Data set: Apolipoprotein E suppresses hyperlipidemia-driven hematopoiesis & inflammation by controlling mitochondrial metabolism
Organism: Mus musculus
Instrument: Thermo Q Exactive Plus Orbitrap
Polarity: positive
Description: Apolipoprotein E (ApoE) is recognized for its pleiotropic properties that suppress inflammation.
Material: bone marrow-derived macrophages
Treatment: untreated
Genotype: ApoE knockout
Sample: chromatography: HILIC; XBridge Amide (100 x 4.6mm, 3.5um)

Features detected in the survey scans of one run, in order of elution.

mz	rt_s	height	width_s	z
680.9278	352	2.0e5	12	-
695.2120	352	1.9e5	7	3
702.6406	352	1.9e5	7	-
710.1110	352	1.9e5	14	3
709.8883	352	1.9e5	7	3
632.3017	352	1.8e5	7	-
684.8297	352	1.8e5	7	-
641.7392	352	1.7e5	9	-
694.0357	352	1.6e5	7	-
664.4198	352	1.6e5	10	-
675.9257	352	1.5e5	9	-
671.5236	352	1.5e5	9	-
648.4098	352	1.5e5	7	-
707.0431	352	1.5e5	7	-
693.6347	352	1.5e5	7	-
690.9908	352	1.4e5	12	-
739.5745	352	1.3e5	16	-
689.1326	352	1.3e5	7	-
667.1196	352	1.2e5	10	-
739.4609	352	1.2e5	19	-
734.6812	352	1.2e5	9	-
791.1158	352	1.2e5	9	-
724.7859	352	1.2e5	9	-
680.3274	352	1.2e5	10	-
660.4168	352	1.2e5	7	-
729.7894	352	1.1e5	14	-
734.5690	352	1.1e5	9	-
698.0364	352	1.1e5	9	-
698.3381	352	1.0e5	10	-
644.4080	352	1.0e5	7	-
724.8987	352	1.0e5	9	-
698.1376	352	9.5e4	10	-
725.0080	352	8.6e4	7	-
83.0630	352	8.2e4	26	-
240.0276	352	7.6e4	76	-
749.2465	352	7.3e4	10	-
240.0656	352	5.7e4	43	-
61.0399	353	1.2e5	14	-
252.1092	353	9.0e4	19	-
200.0343	353	7.9e4	19	-
184.0567	353	7.8e4	12	-
168.0961	353	7.5e4	16	-
83.0579	362	1.1e5	70	-
732.4569	362	9.8e4	9	-
743.9654	362	7.8e4	12	-
740.4621	364	1.5e5	17	-
764.4737	365	1.0e5	10	-
750.4668	365	1.0e5	12	-
757.2413	365	9.1e4	14	-
746.9309	365	8.4e4	10	-
788.9412	365	6.9e4	14	-
736.4957	365	6.7e4	16	-
749.7003	365	6.2e4	10	-
749.5917	367	5.9e4	10	-
754.4723	369	1.3e5	22	-
776.7565	369	7.1e4	19	-
754.1994	369	6.6e4	15	-
767.4768	371	1.5e5	14	-
750.1687	371	1.1e5	19	-
723.5724	371	1.1e5	15	-
758.4714	371	1.0e5	28	-
766.0893	371	9.4e4	12	-
760.2761	372	1.3e5	19	-
763.2805	372	1.3e5	14	-
777.9102	372	1.2e5	14	-
742.5652	372	7.9e4	12	-
766.8591	372	7.6e4	17	-
744.8550	372	7.2e4	14	-
811.0525	372	5.9e4	10	-
750.8061	376	1.1e5	14	-
761.5094	376	1.1e5	17	-
782.4969	376	8.6e4	15	-
755.8785	376	7.3e4	17	-
776.4460	376	7.3e4	19	-
777.1859	376	7.2e4	9	-
769.2846	376	6.7e4	14	-
760.4733	377	1.6e5	12	-
752.7999	377	1.2e5	12	-
765.9427	377	8.4e4	15	-
758.9227	379	1.2e5	17	-
770.4461	381	1.0e5	21	-
753.9604	383	9.3e4	10	-
777.9937	383	8.7e4	17	-
747.0956	384	1.2e5	21	-
188.0916	384	9.8e4	15	-
263.0959	384	7.5e4	14	-
146.1651	386	2.1e5	17	-
146.1174	388	4.5e5	12	-
278.9557	388	1.0e5	27	-
138.9382	388	9.2e4	34	-
104.9922	389	7.9e5	32	-
136.9401	389	6.8e5	32	-
202.9692	389	3.0e5	22	-
186.9952	389	2.5e5	22	-
218.9431	389	1.8e5	26	-
743.3982	389	1.6e5	20	-
737.4602	389	1.3e5	10	-
262.9812	389	8.0e4	14	-
749.2203	389	7.1e4	12	-
136.0481	391	1.1e6	17	-
152.0219	391	9.1e5	14	-
120.9662	391	8.6e5	31	-
222.0048	391	4.9e5	34	-
146.0187	391	4.8e5	29	-
237.9787	391	2.2e5	36	-
167.0483	391	2.0e5	44	-
224.0878	391	1.2e5	44	-
177.0745	391	1.2e5	15	-
159.0276	391	1.0e5	14	-
208.0748	391	9.4e4	36	-
148.9610	391	8.4e4	26	-
132.9872	391	7.5e4	19	-
180.9781	391	6.3e4	17	-
175.0014	393	2.0e5	17	-
260.1855	393	1.6e5	22	-
770.6538	393	9.8e4	17	-
761.4006	393	9.5e4	15	-
196.9521	393	7.4e4	15	-
185.0211	393	7.2e4	22	-
227.1248	395	1.1e6	12	1
140.0016	395	2.7e5	41	-
151.0712	395	1.9e5	14	-
268.1038	395	1.0e5	22	-
137.0457	396	6.4e5	17	-
241.0493	396	6.1e5	39	1
206.0773	396	5.3e5	44	-
225.0718	396	2.2e5	34	-
764.7958	396	1.6e5	12	-
150.1123	396	1.4e5	17	-
774.2599	396	9.5e4	14	-
81.9878	398	2.2e5	41	-
206.0272	398	1.2e5	41	-
199.0010	400	9.0e5	38	-
200.0228	400	3.9e5	39	-
200.9965	400	3.5e5	38	-
100.1120	400	3.0e5	12	-
199.0388	400	2.4e5	43	-
199.9989	400	2.1e5	38	-
115.0631	400	1.2e5	12	-
788.1319	400	7.7e4	9	-
126.0661	400	5.6e4	14	-
125.0708	400	5.6e4	43	-
763.3181	401	1.3e5	32	-
240.0275	401	9.7e4	36	-
116.1069	401	9.7e4	14	-
240.0654	401	8.6e4	41	-
200.1027	401	7.0e4	15	-
438.2049	403	8.7e4	15	-
166.0512	405	1.5e5	41	-
245.0994	405	1.1e5	15	-
184.0453	405	1.0e5	32	-
100.0756	405	9.0e4	21	-
121.9743	405	5.6e4	31	-
101.0709	406	5.0e5	43	-
183.0613	406	2.8e5	41	-
182.0316	406	2.1e5	43	-
214.0879	406	1.8e5	17	-
102.1276	406	1.2e5	10	-
272.1854	406	8.3e4	14	-
114.8925	406	7.2e4	10	-
96.9217	408	2.8e5	43	-
194.1174	408	2.5e5	38	-
139.0501	408	1.8e5	15	-
229.1044	408	1.6e5	24	-
80.9478	408	1.3e5	36	-
224.1491	408	1.1e5	19	-
252.1439	408	1.1e5	14	-
98.9187	408	1.0e5	50	-
175.1075	408	8.6e4	15	-
243.1337	408	8.6e4	12	-
207.1226	408	7.4e4	12	-
122.0963	408	5.4e4	9	-
770.4478	408	5.3e4	21	-
190.1435	408	5.2e4	21	-
207.0776	408	5.0e4	7	-
109.0759	408	4.1e4	33	-
247.1664	410	6.8e5	29	1
302.1958	410	4.7e5	10	1
127.0726	410	3.9e5	12	-
131.1178	410	3.4e5	53	-
195.0810	410	1.1e5	17	-
129.1021	410	9.8e4	47	-
215.9831	410	7.0e4	9	-
235.1173	410	6.6e4	12	-
332.2062	410	5.8e4	10	-
111.0916	410	5.7e4	38	-
162.1123	410	5.4e4	12	-
77.0709	410	5.3e4	37	-
119.0895	410	4.4e4	24	-
405.2095	410	4.0e4	16	-
196.0774	412	5.0e5	14	1
152.0705	412	3.7e5	15	-
113.1072	412	1.8e5	10	-
209.9870	412	1.7e5	30	-
186.0579	412	1.5e5	66	-
200.0075	412	9.5e4	25	-
177.1020	412	9.2e4	7	-
134.0599	412	7.5e4	19	-
66.0339	412	5.3e4	31	-
194.0095	413	1.4e5	40	-
176.1280	413	1.2e5	14	-
160.0755	413	8.3e4	7	-
180.1017	413	4.6e4	21	-
124.0869	415	2.5e5	61	-
211.1076	415	1.3e5	7	-
188.1280	415	1.1e5	24	-
228.0976	417	2.2e5	18	-
112.0504	417	2.2e5	18	-
196.0066	417	9.2e4	45	-
170.1173	417	7.5e4	23	-
256.1754	417	5.7e4	37	-
399.1214	417	5.7e4	19	-
168.9606	417	5.6e4	28	-
739.9862	417	4.3e4	30	-
199.1803	419	2.0e5	10	-
397.1262	419	1.2e5	33	-
750.1683	419	7.3e4	19	-
545.2064	419	7.2e4	7	-
106.0862	419	4.0e4	21	-
228.2321	419	3.8e4	19	-
185.1647	420	3.7e5	9	-
528.1797	420	7.6e4	16	-
146.1174	420	5.5e4	18	-
123.0915	420	5.2e4	10	-
251.1851	420	4.5e4	30	-
239.1487	420	3.5e4	25	-
344.2272	422	4.2e4	14	-
793.4253	422	3.6e4	14	-
244.1541	424	9.1e4	18	-
223.1174	426	8.4e4	18	-
773.7352	426	6.4e4	11	-
125.0821	426	3.5e4	16	-
240.1439	427	3.4e5	23	-
170.1286	427	1.5e5	45	-
225.1888	427	4.9e4	38	-
735.9915	429	1.7e5	59	-
118.1225	431	1.0e6	9	-
138.0913	431	1.1e5	9	-
760.3124	431	8.3e4	16	-
300.2013	431	4.6e4	30	-
731.9976	433	1.7e5	59	-
166.0858	435	9.2e5	7	-
99.0916	435	5.7e4	9	-
722.0143	435	5.6e4	30	-
79.8937	435	5.0e4	19	-
232.1541	436	1.1e6	18	1
134.1174	436	3.9e5	9	-
761.4771	436	1.2e5	11	-
767.4156	436	8.4e4	18	-
761.9431	436	4.2e4	7	-
130.0974	438	2.5e5	9	-
152.1068	438	6.8e4	11	-
387.1799	438	3.9e4	11	-
716.0233	440	1.1e5	52	-
729.9997	440	9.0e4	61	-
168.1228	440	5.2e4	38	-
714.0269	440	4.8e4	32	-
712.0658	441	7.8e5	36	-
425.1372	441	6.4e5	9	1
497.0594	441	4.7e5	38	-
74.0712	441	2.7e5	9	-
718.0203	441	1.3e5	57	-
737.9890	441	1.0e5	52	-
181.0373	441	9.9e4	38	-
419.5515	441	9.7e4	23	-
420.5499	441	9.4e4	28	1
116.1069	441	9.3e4	16	-
446.2592	441	9.0e4	9	-
472.5555	441	8.0e4	33	-
79.8940	441	7.0e4	24	-
159.0916	441	6.0e4	10	-
821.0683	441	5.8e4	7	-
392.0512	441	5.3e4	10	-
246.1237	441	3.6e4	9	-
188.0704	443	1.0e6	16	1
871.0742	443	1.1e5	29	-
144.0807	443	1.0e5	21	-
190.0860	443	7.7e4	12	-
166.0955	443	7.3e4	9	-
711.1190	443	6.1e4	19	-
268.1041	443	3.9e4	10	-
207.1125	445	5.0e5	14	1
733.9947	445	2.2e5	55	-
166.0804	445	2.2e5	14	-
166.0934	445	1.6e5	15	-
118.0650	445	1.2e5	19	-
196.1177	445	9.7e4	19	-
131.0491	445	8.2e4	15	-
149.0596	445	8.0e4	12	-
130.0651	445	7.8e4	14	-
103.0541	445	7.2e4	14	-
210.0793	445	7.0e4	14	-
146.0598	445	5.9e4	12	-
499.0565	447	6.3e5	35	-
448.0502	447	4.7e5	38	-
607.0593	447	3.3e5	33	1
660.0620	447	2.0e5	36	-
720.0171	447	1.7e5	40	-
875.0684	447	1.3e5	33	-
402.2327	447	1.3e5	10	-
656.0677	447	1.1e5	33	-
167.0834	447	9.3e4	14	-
473.5528	447	8.5e4	26	-
505.0473	447	7.0e4	38	-
877.0672	447	6.9e4	37	-
549.0647	447	6.8e4	37	-
553.5574	447	5.6e4	33	-
712.5644	447	5.5e4	22	-
60.0639	447	5.3e4	44	-
226.0908	448	7.2e5	10	-
166.0833	448	4.7e5	15	-
132.0958	448	2.3e5	9	-
166.0788	448	2.0e5	14	-
76.0756	448	1.4e5	7	-
870.0754	448	7.6e4	28	-
364.5513	448	6.3e4	26	-
452.0442	448	4.2e4	28	-
105.1039	450	1.1e6	9	-
88.0756	450	4.7e5	10	-
60.0810	450	4.1e5	10	-
225.0946	450	1.8e5	10	-
192.1204	450	1.7e5	7	-
86.0599	450	1.3e5	12	-
250.1274	450	1.0e5	10	-
708.0720	450	9.9e4	31	-
344.0408	450	7.8e4	37	-
498.0576	450	7.0e4	22	-
166.0770	450	6.8e4	14	-
209.0917	450	6.7e4	12	-
443.0576	450	6.6e4	29	-
104.1017	452	5.8e5	7	-
182.0842	452	5.4e4	7	-
714.0625	454	8.8e5	35	-
336.0527	454	4.2e5	40	-
285.0467	454	2.5e5	40	-
874.0712	454	2.1e5	31	-
658.0650	454	1.9e5	36	-
872.0729	454	1.7e5	31	-
662.0590	454	1.5e5	35	-
358.2065	454	1.4e5	14	-
876.0679	454	1.3e5	29	-
411.1213	454	1.1e5	7	-
557.0517	454	9.0e4	10	-
873.0723	455	1.7e5	33	-
287.0437	455	1.6e5	38	-
174.1123	455	1.4e5	22	-
720.0530	455	1.4e5	35	-
447.0514	455	1.3e5	33	-
339.0480	455	1.2e5	31	-
664.0562	455	8.5e4	35	-
130.1590	455	5.6e4	56	-
134.1174	457	1.0e6	9	-
302.1958	457	4.0e5	17	1
442.0591	457	2.2e5	35	-
60.0558	459	7.4e5	10	-
554.0562	459	4.1e5	35	-
177.0433	459	2.9e5	36	-
314.1806	459	2.5e5	10	-
550.0631	459	2.2e5	35	-
283.0495	459	1.9e5	33	-
450.0471	459	1.8e5	35	-
603.0649	459	1.5e5	33	-
366.5483	459	8.9e4	7	-
610.0547	459	7.6e4	26	-
337.0510	459	6.7e4	15	-
192.1018	459	6.7e4	12	-
474.5529	459	6.3e4	9	-
289.0408	459	6.3e4	29	-
611.0523	459	5.9e4	7	-
338.0497	460	8.3e5	40	-
446.0532	460	7.3e5	38	-
721.0532	460	7.1e5	35	-
340.0467	460	6.4e5	40	-
444.0562	460	6.0e5	38	1
553.0584	460	4.9e5	35	-
552.0600	460	4.8e5	36	-
501.0535	460	4.7e5	36	-
79.2286	460	4.7e5	36	-
79.0067	460	4.0e5	35	-
79.4505	460	3.9e5	36	-
551.0614	460	3.3e5	35	-
605.0623	460	3.0e5	35	-
391.0530	460	2.9e5	33	-
179.0403	460	2.8e5	36	-
342.0437	460	2.7e5	42	-
79.2273	460	2.6e5	36	-
393.0500	460	2.6e5	38	-
555.0548	460	2.5e5	35	-
503.0505	460	2.2e5	38	-
79.0054	460	2.2e5	35	-
79.4492	460	2.1e5	35	-
79.6724	460	2.1e5	35	-
495.0622	460	2.0e5	31	-
78.7849	460	2.0e5	36	-
606.0613	460	1.9e5	33	-
556.0532	460	1.8e5	35	-
723.0501	460	1.8e5	36	-
604.0643	460	1.6e5	15	-
395.0469	460	1.3e5	36	-
389.0558	460	1.2e5	36	-
